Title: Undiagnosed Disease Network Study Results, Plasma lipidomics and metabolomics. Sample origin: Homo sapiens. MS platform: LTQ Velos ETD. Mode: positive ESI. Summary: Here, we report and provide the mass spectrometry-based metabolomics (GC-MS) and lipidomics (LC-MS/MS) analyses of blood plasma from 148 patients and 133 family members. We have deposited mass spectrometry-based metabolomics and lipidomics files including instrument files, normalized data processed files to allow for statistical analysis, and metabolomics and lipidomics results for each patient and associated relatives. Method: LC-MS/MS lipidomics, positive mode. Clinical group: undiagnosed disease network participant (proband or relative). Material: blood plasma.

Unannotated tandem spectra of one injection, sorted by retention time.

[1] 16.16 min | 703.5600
strong (>30%): 184.0112
medium (5-30%): 185.0194 186.0378 685.5239
weak (<5%): 684.5190

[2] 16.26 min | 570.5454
strong (>30%): 225.1891 272.2592
medium (5-30%): 123.0127 135.1382 149.1537 254.2662 271.2498 328.3165 496.5576 553.4419

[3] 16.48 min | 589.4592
strong (>30%): 531.4489
medium (5-30%): 570.8958 571.6666
weak (<5%): 319.2343

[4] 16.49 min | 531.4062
strong (>30%): 273.1527 291.1694 345.1837 513.3151
medium (5-30%): 111.0765
weak (<5%): 167.1547

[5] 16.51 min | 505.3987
strong (>30%): 487.3784 496.8270 497.4875
medium (5-30%): 363.9636 415.5085 423.1766 445.1406 447.5467 488.3686 499.2551

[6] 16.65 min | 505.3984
strong (>30%): 487.5527 488.3781 496.8581 497.5003
medium (5-30%): 329.2274 392.8282 445.4059 447.2339 463.3051 486.4385

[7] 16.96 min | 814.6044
strong (>30%): 146.9814 184.0731 631.4683
medium (5-30%): 609.4883 754.4955 755.4578 796.5821

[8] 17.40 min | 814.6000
strong (>30%): 629.5873
medium (5-30%): 627.5829 628.6535 673.5190 756.6459

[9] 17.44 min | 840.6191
strong (>30%): 655.5892 782.6117
medium (5-30%): 627.6172 654.7617 657.4924 780.5919 781.6216 804.6837

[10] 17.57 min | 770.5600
strong (>30%): 184.0225
medium (5-30%): 185.0143 186.0238 646.5938

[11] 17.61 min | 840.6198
strong (>30%): 655.5345 781.4705
medium (5-30%): 653.6410 654.5463 657.5234 780.7004 782.5629 805.5612
weak (<5%): 502.4005 804.5519

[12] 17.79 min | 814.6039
strong (>30%): 629.5749 756.6020
medium (5-30%): 627.5869 628.5829 673.5586

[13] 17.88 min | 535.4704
strong (>30%): 209.1715 535.4656
medium (5-30%): 121.0575 135.0498 191.1410 253.2472 461.4364
weak (<5%): 123.0714 235.2215 265.1809

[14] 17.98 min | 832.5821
strong (>30%): 184.0092 773.4742
medium (5-30%): 745.4919 772.4946
weak (<5%): 649.5674

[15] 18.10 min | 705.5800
strong (>30%): 184.0800
medium (5-30%): 185.0584 186.0677 686.6092 687.6260

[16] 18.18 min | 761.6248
strong (>30%): 183.9986 523.3243 526.2739 578.4465 634.3374 703.5127 743.4348 744.5269 751.7484
medium (5-30%): 281.0838

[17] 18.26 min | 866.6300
strong (>30%): 808.6575
medium (5-30%): 307.2780 347.0574 735.6749 807.3822 848.7425
weak (<5%): 305.2572 734.6484

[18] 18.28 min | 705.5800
strong (>30%): 183.9929
medium (5-30%): 185.0313 186.0420 686.5859 687.5903

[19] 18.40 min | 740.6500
strong (>30%): 184.0208
medium (5-30%): 185.0433 186.0303 722.6539
weak (<5%): 710.6813

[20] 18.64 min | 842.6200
strong (>30%): 184.0728
medium (5-30%): 146.9814 445.8140 478.3263 483.8528 568.0300 599.5167 621.4849 659.4945 820.5295

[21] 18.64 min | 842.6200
strong (>30%): 783.5872 784.5892 804.6076
medium (5-30%): 184.1569 657.6348 659.4942 805.6549
weak (<5%): 782.7319

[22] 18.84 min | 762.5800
strong (>30%): 184.0730 185.0766 186.0774
medium (5-30%): 187.0809
weak (<5%): 124.9995

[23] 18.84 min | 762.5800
strong (>30%): 184.0398 185.0647 186.0662
medium (5-30%): 187.0597

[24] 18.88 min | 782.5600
strong (>30%): 184.0655 722.6160 723.5379
medium (5-30%): 599.5543 721.8242
weak (<5%): 597.9171 598.5930

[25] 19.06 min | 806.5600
strong (>30%): 146.9815 623.4999 747.4918 806.5651
medium (5-30%): 184.0730 601.5182

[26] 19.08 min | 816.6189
strong (>30%): 184.1022 631.6203 675.3293 758.6462
medium (5-30%): 502.3871 503.5015 504.3962 505.4620 757.4702
weak (<5%): 526.4480

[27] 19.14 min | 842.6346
strong (>30%): 783.5530 784.7428
medium (5-30%): 657.7197 659.6335
weak (<5%): 184.1126

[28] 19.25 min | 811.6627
strong (>30%): 184.0141 753.5645
medium (5-30%): 185.0213 186.0169

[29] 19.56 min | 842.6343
strong (>30%): 784.5890
medium (5-30%): 184.1278 657.6347 783.5334

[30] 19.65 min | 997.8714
strong (>30%): 603.6708 784.5870 885.9669 921.9587 939.8543
medium (5-30%): 807.9124 921.2917 979.5370 997.8724
weak (<5%): 943.7689
